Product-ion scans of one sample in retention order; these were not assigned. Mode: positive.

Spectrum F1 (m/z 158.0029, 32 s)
Mz 78.998 Int 23; Mz 97.008 Int 61; Mz 106.992 Int 98; Mz 125.003 Int 100; Mz 158.003 Int 3

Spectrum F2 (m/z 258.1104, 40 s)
Mz 86.097 Int 7; Mz 104.107 Int 100; Mz 125.000 Int 11; Mz 184.073 Int 7; Mz 258.110 Int 17

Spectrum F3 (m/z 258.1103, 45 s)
Mz 86.097 Int 7; Mz 104.107 Int 100; Mz 125.000 Int 10; Mz 184.074 Int 7; Mz 258.111 Int 18

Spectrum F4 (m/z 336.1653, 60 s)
Mz 85.029 Int 58; Mz 100.113 Int 82; Mz 101.024 Int 63; Mz 110.060 Int 57; Mz 144.102 Int 95; Mz 174.113 Int 52; Mz 290.111 Int 63; Mz 301.119 Int 51; Mz 318.103 Int 97; Mz 318.147 Int 100

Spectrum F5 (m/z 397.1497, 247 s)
Mz 245.117 Int 51; Mz 273.112 Int 51; Mz 287.128 Int 77; Mz 315.123 Int 87; Mz 333.135 Int 100; Mz 361.129 Int 89; Mz 362.125 Int 80; Mz 379.140 Int 92; Mz 380.134 Int 80; Mz 397.148 Int 86

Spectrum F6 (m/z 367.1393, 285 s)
Mz 215.107 Int 53; Mz 229.122 Int 47; Mz 257.117 Int 67; Mz 285.113 Int 48; Mz 303.124 Int 79; Mz 321.135 Int 52; Mz 331.118 Int 53; Mz 331.156 Int 61; Mz 349.130 Int 88; Mz 367.134 Int 100

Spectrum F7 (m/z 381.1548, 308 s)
Mz 215.107 Int 45; Mz 229.123 Int 66; Mz 271.133 Int 65; Mz 299.128 Int 81; Mz 317.139 Int 100; Mz 335.150 Int 57; Mz 345.134 Int 72; Mz 363.141 Int 96; Mz 364.141 Int 53; Mz 381.150 Int 83

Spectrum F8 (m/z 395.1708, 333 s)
Mz 96.081 Int 80; Mz 271.133 Int 46; Mz 285.149 Int 54; Mz 313.144 Int 71; Mz 331.155 Int 86; Mz 349.166 Int 44; Mz 359.150 Int 76; Mz 377.159 Int 100; Mz 378.160 Int 56; Mz 395.168 Int 86

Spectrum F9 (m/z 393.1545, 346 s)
Mz 283.133 Int 33; Mz 311.165 Int 30; Mz 329.139 Int 42; Mz 329.175 Int 40; Mz 347.150 Int 39; Mz 357.131 Int 29; Mz 357.171 Int 34; Mz 375.144 Int 56; Mz 375.183 Int 35; Mz 393.153 Int 100

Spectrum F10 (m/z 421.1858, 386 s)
Mz 105.070 Int 25; Mz 128.107 Int 27; Mz 145.101 Int 24; Mz 159.149 Int 34; Mz 173.096 Int 22; Mz 339.159 Int 29; Mz 357.168 Int 30; Mz 385.162 Int 30; Mz 403.173 Int 41; Mz 421.186 Int 100

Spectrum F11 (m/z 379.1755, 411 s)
Mz 255.138 Int 42; Mz 269.154 Int 43; Mz 287.164 Int 42; Mz 315.159 Int 69; Mz 333.170 Int 39; Mz 343.154 Int 66; Mz 344.157 Int 48; Mz 361.165 Int 74; Mz 362.165 Int 61; Mz 379.174 Int 100

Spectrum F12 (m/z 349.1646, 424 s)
Mz 119.086 Int 43; Mz 171.117 Int 49; Mz 257.154 Int 51; Mz 285.149 Int 64; Mz 303.159 Int 59; Mz 313.144 Int 44; Mz 313.180 Int 56; Mz 331.154 Int 86; Mz 331.191 Int 65; Mz 349.164 Int 100

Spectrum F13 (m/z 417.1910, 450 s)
Mz 81.070 Int 77; Mz 93.071 Int 67; Mz 107.086 Int 80; Mz 109.065 Int 89; Mz 137.060 Int 100; Mz 149.096 Int 69; Mz 159.081 Int 76; Mz 177.091 Int 67; Mz 203.070 Int 68; Mz 399.176 Int 95

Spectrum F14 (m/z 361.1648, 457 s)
Mz 109.065 Int 27; Mz 135.081 Int 22; Mz 157.101 Int 19; Mz 203.107 Int 21; Mz 297.149 Int 24; Mz 315.159 Int 32; Mz 325.143 Int 22; Mz 343.154 Int 32; Mz 343.191 Int 21; Mz 361.163 Int 100

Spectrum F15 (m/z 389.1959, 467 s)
Mz 93.071 Int 21; Mz 104.107 Int 16; Mz 105.070 Int 17; Mz 107.086 Int 16; Mz 119.086 Int 18; Mz 133.101 Int 16; Mz 325.180 Int 16; Mz 353.174 Int 20; Mz 371.187 Int 25; Mz 389.197 Int 100

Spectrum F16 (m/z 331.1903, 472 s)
Mz 107.086 Int 16; Mz 119.086 Int 14; Mz 125.096 Int 13; Mz 207.102 Int 17; Mz 285.153 Int 13; Mz 285.180 Int 13; Mz 295.170 Int 14; Mz 313.145 Int 17; Mz 313.180 Int 24; Mz 331.190 Int 100

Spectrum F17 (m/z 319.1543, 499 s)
Mz 119.086 Int 22; Mz 145.101 Int 19; Mz 159.117 Int 19; Mz 171.117 Int 19; Mz 273.149 Int 19; Mz 273.183 Int 20; Mz 283.169 Int 20; Mz 301.144 Int 28; Mz 301.181 Int 34; Mz 319.153 Int 100

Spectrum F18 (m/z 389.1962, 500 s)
Mz 93.070 Int 18; Mz 105.070 Int 19; Mz 107.086 Int 16; Mz 119.086 Int 17; Mz 121.101 Int 17; Mz 133.102 Int 17; Mz 325.180 Int 19; Mz 353.176 Int 22; Mz 371.187 Int 28; Mz 389.195 Int 100

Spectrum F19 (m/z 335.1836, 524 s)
Mz 107.086 Int 10; Mz 119.086 Int 10; Mz 145.101 Int 9; Mz 215.143 Int 9; Mz 271.170 Int 9; Mz 299.165 Int 10; Mz 299.201 Int 15; Mz 317.175 Int 15; Mz 317.212 Int 12; Mz 335.184 Int 100

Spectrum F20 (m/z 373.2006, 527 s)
Mz 81.070 Int 9; Mz 93.070 Int 9; Mz 105.070 Int 9; Mz 109.065 Int 8; Mz 119.086 Int 9; Mz 131.085 Int 8; Mz 145.102 Int 10; Mz 355.191 Int 14; Mz 355.262 Int 10; Mz 373.199 Int 100

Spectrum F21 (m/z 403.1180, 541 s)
Mz 81.070 Int 7; Mz 107.086 Int 7; Mz 109.065 Int 9; Mz 119.086 Int 8; Mz 121.065 Int 7; Mz 133.102 Int 7; Mz 140.038 Int 14; Mz 161.096 Int 7; Mz 171.117 Int 7; Mz 403.119 Int 100

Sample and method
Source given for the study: environmental samples
Instrument: Q Exactive
Preparation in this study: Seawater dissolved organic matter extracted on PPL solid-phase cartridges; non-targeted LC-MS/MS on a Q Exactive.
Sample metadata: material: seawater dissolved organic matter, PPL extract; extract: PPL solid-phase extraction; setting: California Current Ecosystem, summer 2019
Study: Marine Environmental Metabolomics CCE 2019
